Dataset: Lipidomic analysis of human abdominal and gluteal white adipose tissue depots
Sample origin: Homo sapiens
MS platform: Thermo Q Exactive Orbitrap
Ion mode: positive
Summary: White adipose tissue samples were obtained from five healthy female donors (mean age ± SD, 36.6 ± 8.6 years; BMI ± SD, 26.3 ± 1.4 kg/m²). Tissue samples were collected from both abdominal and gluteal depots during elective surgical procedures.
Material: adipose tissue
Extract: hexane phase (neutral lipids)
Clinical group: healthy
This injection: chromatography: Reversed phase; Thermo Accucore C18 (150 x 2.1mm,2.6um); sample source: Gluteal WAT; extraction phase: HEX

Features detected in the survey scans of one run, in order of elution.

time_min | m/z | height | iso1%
10.19 | 569.3998 | 7.4e4 | -
10.19 | 349.0606 | 6.6e4 | -
10.24 | 509.5053 | 4.7e5 | 33
10.24 | 531.4867 | 2.0e5 | -
10.24 | 554.4282 | 1.5e5 | -
10.24 | 504.8606 | 7.9e4 | -
10.24 | 692.8354 | 6.6e4 | -
10.24 | 655.5713 | 5.9e4 | -
10.24 | 616.4611 | 5.5e4 | -
10.28 | 521.3190 | 3.9e5 | -
10.28 | 894.1879 | 1.5e5 | 83
10.28 | 573.8505 | 1.1e5 | -
10.28 | 651.8674 | 7.1e4 | -
10.28 | 412.8537 | 6.7e4 | -
10.28 | 252.2174 | 5.3e4 | -
10.33 | 257.1903 | 8.3e4 | -
10.33 | 429.2610 | 7.5e4 | -
10.33 | 629.5554 | 7.3e4 | -
10.33 | 659.2881 | 7.3e4 | -
10.33 | 917.8007 | 6.2e4 | -
10.33 | 261.0929 | 6.1e4 | -
10.37 | 473.3996 | 9.1e5 | 31
10.37 | 518.4576 | 8.9e5 | 37
10.37 | 357.1475 | 8.1e5 | 19
10.37 | 371.1632 | 6.6e5 | 25
10.37 | 531.4418 | 6.0e5 | 39
10.37 | 343.1319 | 3.3e5 | -
10.37 | 385.1789 | 3.0e5 | -
10.37 | 580.4948 | 2.9e5 | -
10.37 | 686.5567 | 1.4e5 | -
10.37 | 477.0973 | 1.2e5 | -
10.37 | 788.5871 | 1.1e5 | -
10.37 | 950.8030 | 1.1e5 | -
10.37 | 511.3558 | 1.1e5 | -
10.37 | 491.1129 | 1.0e5 | -
10.37 | 497.4574 | 9.9e4 | -
10.37 | 365.2780 | 9.8e4 | -
10.37 | 504.4426 | 9.7e4 | -
10.37 | 415.1062 | 9.7e4 | -
10.37 | 456.1413 | 8.8e4 | -
10.37 | 514.4843 | 8.7e4 | -
10.37 | 507.1388 | 8.7e4 | -
10.37 | 414.4313 | 8.3e4 | -
10.37 | 386.3787 | 8.3e4 | -
10.37 | 495.3818 | 8.0e4 | -
10.37 | 668.5461 | 7.6e4 | -
10.37 | 288.2537 | 6.9e4 | -
10.37 | 398.1743 | 6.9e4 | -
10.37 | 495.8347 | 6.7e4 | -
10.37 | 542.5157 | 5.9e4 | -
10.37 | 881.7598 | 5.7e4 | -
10.37 | 363.1720 | 5.7e4 | -
10.41 | 780.6360 | 4.4e5 | 50
10.41 | 672.5431 | 4.4e5 | 42
10.41 | 834.2206 | 3.4e5 | 82
10.41 | 524.5048 | 3.1e5 | -
10.41 | 662.5015 | 2.6e5 | -
10.41 | 904.8321 | 2.1e5 | 58
10.41 | 903.8214 | 2.1e5 | -
10.41 | 546.4881 | 1.9e5 | -
10.41 | 585.4502 | 1.7e5 | 49
10.41 | 642.5319 | 1.4e5 | -
10.41 | 862.7499 | 1.3e5 | -
10.41 | 442.1255 | 1.2e5 | -
10.41 | 836.7343 | 1.1e5 | -
10.41 | 556.5307 | 1.1e5 | -
10.41 | 396.3677 | 1.0e5 | -
10.41 | 544.4207 | 9.8e4 | -
10.41 | 429.1227 | 9.2e4 | -
10.41 | 821.7432 | 8.8e4 | -
10.41 | 426.8422 | 8.7e4 | -
10.41 | 342.3735 | 8.6e4 | -
10.41 | 846.7557 | 8.5e4 | -
10.41 | 888.7661 | 7.5e4 | -
10.41 | 670.5632 | 7.2e4 | -
10.41 | 838.7485 | 7.1e4 | -
10.41 | 825.7745 | 6.2e4 | -
10.41 | 342.8691 | 6.0e4 | -
10.41 | 378.9008 | 5.5e4 | -
10.46 | 576.4981 | 2.6e5 | -
10.46 | 632.5286 | 2.3e5 | -
10.46 | 533.4555 | 2.1e5 | -
10.46 | 536.5043 | 1.9e5 | -
10.46 | 528.4993 | 1.4e5 | -
10.46 | 514.3765 | 1.0e5 | -
10.46 | 490.8704 | 7.2e4 | -
10.50 | 577.4440 | 6.7e5 | -
10.50 | 561.4498 | 6.7e5 | -
10.50 | 556.4935 | 4.8e5 | 48
10.50 | 554.5150 | 3.2e5 | -
10.50 | 511.4734 | 1.2e5 | -
10.50 | 422.8824 | 1.1e5 | -
10.50 | 477.3926 | 1.0e5 | -
10.55 | 823.7586 | 2.3e5 | -
10.55 | 383.3160 | 1.6e5 | -
10.55 | 754.6198 | 1.6e5 | -
10.59 | 663.3787 | 9.2e5 | -
10.59 | 706.4943 | 6.8e5 | 43
10.59 | 563.4661 | 2.3e5 | -
10.59 | 751.5532 | 2.2e5 | -
